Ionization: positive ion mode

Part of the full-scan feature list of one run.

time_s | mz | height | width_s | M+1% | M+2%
200 | 261.150 | 1.0e2 | 3 | - | -
200 | 141.965 | 7.5e1 | 58 | - | -
201 | 231.176 | 2.6e2 | 3 | - | -
203 | 599.170 | 7.3e1 | 6 | - | -
208 | 693.091 | 6.6e1 | 3 | - | -
208 | 787.239 | 6.5e1 | 3 | - | -
210 | 611.167 | 1.0e2 | 5 | - | -
216 | 693.092 | 1.3e2 | 4 | 30 | 17
216 | 607.621 | 6.2e1 | 3 | 121 | -
216 | 582.163 | 2.0e3 | 3 | 27 | -
216 | 1161.313 | 3.4e2 | 2 | - | -
216 | 613.146 | 1.7e2 | 4 | - | -
216 | 580.158 | 1.6e2 | 2 | - | -
216 | 563.153 | 1.3e2 | 2 | - | -
216 | 1741.458 | 6.1e1 | 3 | - | -
217 | 579.143 | 9.1e1 | 4 | - | -
217 | 563.143 | 9.0e1 | 4 | - | -
217 | 495.306 | 6.2e1 | 6 | - | -
219 | 177.061 | 1.4e2 | 4 | - | -
220 | 727.220 | 6.5e1 | 4 | - | -
223 | 743.208 | 9.1e1 | 5 | - | -
223 | 743.221 | 9.5e1 | 4 | 39 | -
224 | 141.964 | 7.8e1 | 28 | - | -
227 | 1214.219 | 1.0e2 | 5 | - | -
227 | 597.159 | 8.8e1 | 7 | - | -
227 | 581.722 | 7.9e1 | 3 | - | -
227 | 607.616 | 6.1e1 | 5 | - | -
228 | 581.127 | 7.0e3 | 2 | - | -
228 | 582.163 | 3.5e3 | 4 | 25 | 5
228 | 1741.463 | 3.6e2 | 3 | 75 | 40
228 | 580.153 | 2.4e2 | 6 | - | -
228 | 579.146 | 2.2e2 | 3 | - | -
228 | 563.149 | 2.2e2 | 3 | 34 | -
228 | 613.154 | 1.9e2 | 7 | 33 | 13
228 | 1215.222 | 1.3e2 | 4 | - | -
228 | 293.125 | 9.3e1 | 3 | - | -
228 | 1161.301 | 4.1e2 | 7 | 66 | 28
230 | 727.209 | 8.3e1 | 4 | - | -
232 | 245.193 | 2.2e2 | 3 | - | -
232 | 1145.325 | 1.8e2 | 3 | 53 | -
232 | 1726.459 | 6.2e1 | 2 | - | -
233 | 566.167 | 2.3e3 | 3 | 24 | 5
233 | 1129.320 | 1.1e2 | 2 | - | -
233 | 1709.476 | 6.3e1 | 2 | - | -
233 | 547.155 | 1.7e2 | 3 | - | -
235 | 524.171 | 6.2e1 | 3 | - | -
235 | 612.174 | 1.9e3 | 3 | 27 | -
235 | 643.153 | 1.0e2 | 4 | - | -
235 | 1221.328 | 6.2e1 | 3 | - | -
236 | 664.087 | 1.1e2 | 4 | 69 | -
236 | 515.150 | 1.9e2 | 3 | - | -
236 | 610.167 | 1.1e2 | 4 | - | -
238 | 727.219 | 2.2e2 | 3 | 40 | -
239 | 595.178 | 3.0e2 | 3 | 30 | -
240 | 337.065 | 1.8e2 | 5 | - | -
241 | 209.160 | 1.1e2 | 2 | - | -
242 | 652.817 | 1.5e2 | 2 | 61 | -
243 | 1693.471 | 4.4e2 | 3 | 78 | 44
243 | 1182.225 | 1.1e2 | 2 | 94 | -
243 | 1747.394 | 6.6e1 | 3 | 44 | -
244 | 566.165 | 4.2e3 | 4 | 23 | 4
244 | 1129.318 | 4.5e2 | 3 | 62 | -
244 | 547.154 | 4.1e2 | 3 | 26 | -
244 | 245.193 | 2.0e2 | 3 | - | -
244 | 565.732 | 1.5e2 | 2 | - | -
244 | 452.234 | 9.2e1 | 3 | - | -
245 | 956.153 | 8.5e1 | 3 | - | -
245 | 1294.212 | 6.7e1 | 2 | 92 | -
245 | 340.081 | 6.9e2 | 4 | 22 | -
245 | 727.222 | 1.2e2 | 4 | 33 | -
245 | 1068.130 | 7.4e1 | 4 | - | -
245 | 677.145 | 7.4e1 | 3 | - | -
246 | 730.057 | 1.4e2 | 3 | 62 | -
246 | 434.027 | 6.1e1 | 4 | - | -
246 | 611.173 | 2.5e2 | 4 | - | -
246 | 470.263 | 9.4e1 | 2 | - | -
247 | 449.111 | 1.8e3 | 3 | 25 | 6
247 | 151.044 | 7.0e1 | 2 | - | -
249 | 618.074 | 6.0e1 | 3 | - | -
249 | 592.119 | 5.9e1 | 4 | - | -
250 | 565.140 | 6.1e3 | 2 | - | -
250 | 566.166 | 2.7e3 | 4 | 24 | -
250 | 547.154 | 2.8e2 | 5 | - | -
250 | 1129.315 | 1.8e2 | 3 | 58 | 18
250 | 1693.469 | 1.2e2 | 3 | - | -
250 | 1183.244 | 8.4e1 | 3 | - | -
256 | 236.187 | 4.7e2 | 4 | - | -
257 | 433.120 | 2.1e2 | 3 | - | -
257 | 1242.244 | 7.4e1 | 3 | - | -
257 | 596.179 | 2.1e3 | 3 | 25 | -
257 | 649.099 | 1.0e2 | 4 | - | -
260 | 480.230 | 1.0e3 | 4 | 26 | -
263 | 197.088 | 7.6e1 | 3 | - | -
263 | 811.124 | 6.4e1 | 3 | - | -
263 | 105.037 | 6.0e1 | 3 | - | -
263 | 757.203 | 7.5e3 | 3 | 33 | 10
263 | 179.076 | 1.1e2 | 2 | - | -
263 | 756.197 | 7.3e1 | 3 | - | -
263 | 755.196 | 5.9e1 | 3 | - | -
265 | 625.176 | 6.2e3 | 3 | - | -
